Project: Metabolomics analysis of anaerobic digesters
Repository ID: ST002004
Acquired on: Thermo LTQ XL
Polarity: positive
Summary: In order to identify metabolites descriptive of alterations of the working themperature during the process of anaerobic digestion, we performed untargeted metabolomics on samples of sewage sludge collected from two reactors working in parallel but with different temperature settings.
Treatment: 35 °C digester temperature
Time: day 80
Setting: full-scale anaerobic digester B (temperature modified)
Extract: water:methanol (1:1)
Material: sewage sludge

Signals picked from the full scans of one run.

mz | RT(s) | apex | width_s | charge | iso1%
311.095 | 809 | 1.8e4 | 11 | - | -
284.084 | 809 | 1.4e4 | 42 | - | -
286.107 | 810 | 2.4e4 | 15 | - | -
200.026 | 811 | 9.5e3 | 6 | - | -
74.096 | 812 | 1.4e5 | 36 | - | -
507.327 | 812 | 2.7e4 | 29 | - | -
286.120 | 813 | 3.2e4 | 26 | - | -
480.279 | 813 | 1.2e4 | 18 | - | -
75.717 | 813 | 8.1e3 | 11 | - | -
178.125 | 813 | 4.3e4 | 32 | - | -
82.026 | 813 | 1.8e4 | 31 | - | -
101.071 | 814 | 4.5e4 | 9 | - | -
104.106 | 814 | 2.6e4 | 11 | - | -
391.283 | 814 | 1.2e4 | 10 | - | -
166.113 | 814 | 1.1e4 | 36 | - | -
151.096 | 814 | 1.1e4 | 8 | - | -
269.098 | 814 | 9.7e3 | 7 | - | -
121.969 | 814 | 7.9e3 | 4 | - | -
326.068 | 815 | 2.7e4 | 17 | - | -
114.892 | 815 | 1.0e4 | 13 | - | -
207.159 | 816 | 1.1e4 | 19 | - | -
289.113 | 816 | 8.3e3 | 11 | - | -
140.001 | 817 | 2.7e5 | 11 | - | -
309.099 | 817 | 3.5e4 | 11 | - | -
375.250 | 817 | 9.3e3 | 24 | - | -
158.996 | 818 | 3.7e5 | 4 | - | -
200.017 | 818 | 2.3e4 | 6 | - | -
278.955 | 819 | 8.7e4 | 38 | - | -
268.097 | 819 | 2.6e4 | 16 | - | -
200.013 | 819 | 2.0e4 | 14 | - | -
122.964 | 819 | 1.9e4 | 37 | - | -
117.113 | 819 | 8.4e3 | 12 | - | -
206.059 | 819 | 7.7e3 | 9 | - | -
158.012 | 820 | 2.3e5 | 7 | - | -
240.999 | 820 | 1.4e5 | 89 | - | -
200.032 | 820 | 1.5e4 | 10 | - | -
131.162 | 820 | 1.2e4 | 4 | - | -
222.026 | 820 | 8.0e3 | 8 | - | -
199.039 | 821 | 2.7e5 | 16 | 1 | 6
131.117 | 821 | 9.2e4 | 15 | - | -
288.117 | 821 | 1.2e4 | 10 | - | -
164.106 | 821 | 5.9e4 | 7 | - | -
164.102 | 821 | 2.8e4 | 8 | - | -
143.994 | 821 | 1.1e4 | 13 | - | -
177.006 | 821 | 1.1e4 | 28 | - | -
338.967 | 822 | 1.4e5 | 24 | - | -
222.004 | 822 | 1.1e5 | 38 | - | -
183.047 | 822 | 3.4e4 | 11 | - | -
98.975 | 822 | 3.3e4 | 14 | - | -
240.015 | 822 | 2.6e4 | 34 | - | -
146.094 | 822 | 2.3e4 | 8 | - | -
286.107 | 822 | 1.6e4 | 24 | - | -
243.287 | 822 | 1.6e4 | 23 | - | -
262.042 | 822 | 1.4e4 | 6 | - | -
81.520 | 822 | 1.4e4 | 11 | - | -
242.002 | 822 | 1.2e4 | 20 | - | -
164.095 | 822 | 9.8e3 | 20 | - | -
61.047 | 822 | 8.9e3 | 18 | - | -
398.987 | 822 | 8.5e3 | 6 | - | -
193.143 | 822 | 8.1e3 | 11 | - | -
165.109 | 823 | 2.5e5 | 27 | - | -
384.081 | 823 | 4.4e4 | 26 | - | -
98.975 | 823 | 2.9e4 | 7 | - | -
164.140 | 823 | 1.8e4 | 23 | - | -
164.079 | 823 | 1.8e4 | 28 | - | -
181.981 | 823 | 1.5e4 | 25 | - | -
420.280 | 823 | 1.4e4 | 35 | - | -
257.967 | 823 | 1.4e4 | 31 | - | -
158.983 | 823 | 1.1e4 | 11 | - | -
567.327 | 823 | 1.1e4 | 9 | - | -
162.989 | 823 | 8.9e3 | 6 | - | -
221.021 | 823 | 8.7e3 | 11 | - | -
196.952 | 824 | 3.1e5 | 9 | - | -
277.477 | 824 | 1.2e4 | 13 | - | -
158.984 | 825 | 2.8e4 | 7 | - | -
286.122 | 825 | 1.4e4 | 9 | - | -
159.999 | 825 | 1.2e4 | 11 | - | -
98.974 | 825 | 1.0e4 | 22 | - | -
98.000 | 825 | 9.2e3 | 12 | - | -
259.060 | 825 | 7.8e3 | 9 | - | -
192.052 | 826 | 1.3e4 | 5 | - | -
256.953 | 826 | 1.2e4 | 19 | - | -
164.098 | 826 | 9.0e3 | 20 | - | -
311.095 | 826 | 8.3e3 | 9 | - | -
420.970 | 827 | 1.8e4 | 16 | - | -
153.064 | 827 | 1.0e4 | 7 | - | -
260.957 | 827 | 8.8e3 | 10 | - | -
164.104 | 828 | 2.5e4 | 19 | - | -
104.107 | 828 | 2.0e4 | 4 | - | -
288.117 | 828 | 1.7e4 | 7 | - | -
309.095 | 828 | 1.5e4 | 7 | - | -
301.983 | 828 | 1.1e4 | 15 | - | -
376.932 | 828 | 1.0e4 | 26 | - | -
123.091 | 829 | 3.3e5 | 19 | - | -
81.987 | 829 | 6.1e4 | 28 | - | -
118.086 | 829 | 2.1e4 | 10 | - | -
436.943 | 829 | 1.6e4 | 31 | - | -
339.971 | 829 | 1.4e4 | 13 | - | -
82.026 | 829 | 1.3e4 | 32 | - | -
158.987 | 829 | 1.3e4 | 4 | - | -
202.056 | 829 | 9.4e3 | 5 | - | -
164.099 | 829 | 9.1e3 | 11 | - | -
256.938 | 829 | 7.7e3 | 9 | - | -
183.061 | 829 | 1.6e4 | 24 | - | -
185.021 | 829 | 9.9e3 | 19 | - | -
197.955 | 831 | 1.6e4 | 7 | - | -
458.346 | 831 | 1.6e4 | 53 | - | -
139.993 | 831 | 1.1e4 | 9 | - | -
157.997 | 831 | 9.6e3 | 5 | - | -
257.976 | 831 | 8.5e3 | 6 | - | -
464.306 | 832 | 1.2e4 | 11 | - | -
146.095 | 832 | 8.6e3 | 10 | - | -
242.087 | 833 | 2.0e4 | 27 | - | -
302.305 | 833 | 8.4e3 | 8 | - | -
131.162 | 834 | 9.1e3 | 15 | - | -
325.072 | 835 | 2.6e4 | 9 | - | -
139.991 | 835 | 1.6e4 | 19 | - | -
246.206 | 835 | 1.4e4 | 12 | - | -
391.284 | 835 | 1.1e4 | 35 | - | -
284.085 | 835 | 8.6e3 | 9 | - | -
480.280 | 835 | 8.5e3 | 16 | - | -
105.042 | 836 | 3.8e4 | 20 | - | -
98.975 | 836 | 3.3e4 | 8 | - | -
146.099 | 836 | 1.1e4 | 35 | - | -
124.086 | 836 | 8.9e3 | 14 | - | -
261.131 | 836 | 7.8e3 | 11 | - | -
223.009 | 837 | 7.6e3 | 13 | - | -
287.116 | 837 | 9.1e4 | 28 | - | -
96.921 | 837 | 1.9e4 | 18 | - | -
286.108 | 837 | 1.5e4 | 18 | - | -
164.119 | 837 | 1.5e4 | 18 | - | -
398.989 | 837 | 1.0e4 | 10 | - | -
166.114 | 838 | 1.4e4 | 20 | - | -
158.996 | 839 | 3.8e5 | 6 | - | -
101.070 | 839 | 4.4e4 | 22 | - | -
325.072 | 839 | 2.4e4 | 28 | - | -
256.945 | 840 | 8.9e3 | 11 | - | -
330.897 | 840 | 7.8e3 | 4 | - | -
165.109 | 841 | 2.3e5 | 24 | - | -
199.180 | 841 | 1.2e4 | 17 | - | -
344.984 | 841 | 1.1e4 | 14 | - | -
274.274 | 841 | 8.8e3 | 7 | - | -
105.042 | 842 | 3.3e4 | 21 | - | -
375.250 | 842 | 9.6e3 | 9 | - | -
201.020 | 842 | 9.2e3 | 7 | - | -
164.125 | 843 | 1.2e4 | 9 | - | -
194.496 | 843 | 9.7e3 | 46 | - | -
164.094 | 843 | 7.8e3 | 11 | - | -
158.996 | 844 | 3.5e5 | 7 | - | -
256.950 | 844 | 2.3e4 | 18 | - | -
114.091 | 844 | 1.9e4 | 12 | - | -
420.279 | 844 | 1.2e4 | 11 | - | -
139.988 | 844 | 1.1e4 | 29 | - | -
98.975 | 845 | 2.7e4 | 9 | - | -
150.094 | 845 | 1.2e4 | 19 | - | -
158.000 | 845 | 1.0e4 | 16 | - | -
320.094 | 845 | 9.0e3 | 9 | - | -
207.158 | 845 | 8.6e3 | 11 | - | -
158.981 | 845 | 1.7e4 | 7 | - | -
268.103 | 845 | 1.4e4 | 35 | - | -
200.031 | 845 | 1.1e4 | 7 | - | -
120.966 | 846 | 2.2e5 | 27 | - | -
199.001 | 846 | 1.9e4 | 43 | - | -
222.152 | 846 | 8.0e3 | 13 | - | -
286.118 | 847 | 2.8e4 | 8 | - | -
197.960 | 848 | 1.3e4 | 42 | - | -
98.975 | 849 | 2.6e4 | 11 | - | -
139.990 | 849 | 1.2e4 | 35 | - | -
261.047 | 849 | 1.2e4 | 35 | - | -
59.073 | 850 | 9.5e3 | 15 | - | -
339.970 | 850 | 9.3e3 | 27 | - | -
360.958 | 851 | 1.2e4 | 7 | - | -
118.086 | 852 | 2.1e4 | 12 | - | -
200.029 | 852 | 1.6e4 | 11 | - | -
449.216 | 852 | 9.6e3 | 6 | - | -
98.975 | 852 | 2.5e4 | 7 | - | -
420.970 | 852 | 1.7e4 | 6 | - | -
309.098 | 852 | 1.5e4 | 22 | - | -
196.954 | 852 | 1.1e4 | 8 | - | -
256.946 | 852 | 8.8e3 | 12 | - | -
123.091 | 853 | 3.5e5 | 12 | - | -
164.105 | 853 | 4.6e4 | 10 | - | -
286.109 | 853 | 1.7e4 | 10 | - | -
104.107 | 853 | 1.4e4 | 7 | - | -
243.287 | 853 | 1.2e4 | 18 | - | -
322.989 | 854 | 1.2e4 | 11 | - | -
223.010 | 854 | 1.0e4 | 16 | - | -
398.987 | 854 | 9.3e3 | 5 | - | -
288.117 | 855 | 1.2e4 | 28 | - | -
163.132 | 855 | 1.2e4 | 12 | - | -
151.096 | 856 | 1.3e4 | 59 | - | -
165.109 | 857 | 2.5e5 | 5 | - | -
200.018 | 857 | 4.5e4 | 9 | - | -
59.059 | 857 | 3.3e4 | 5 | - | -
458.347 | 857 | 2.2e4 | 23 | - | -
139.991 | 857 | 1.6e4 | 13 | - | -
124.024 | 857 | 1.4e4 | 14 | - | -
232.928 | 857 | 1.1e4 | 11 | - | -
139.987 | 857 | 1.0e4 | 16 | - | -
180.987 | 857 | 1.0e4 | 16 | - | -
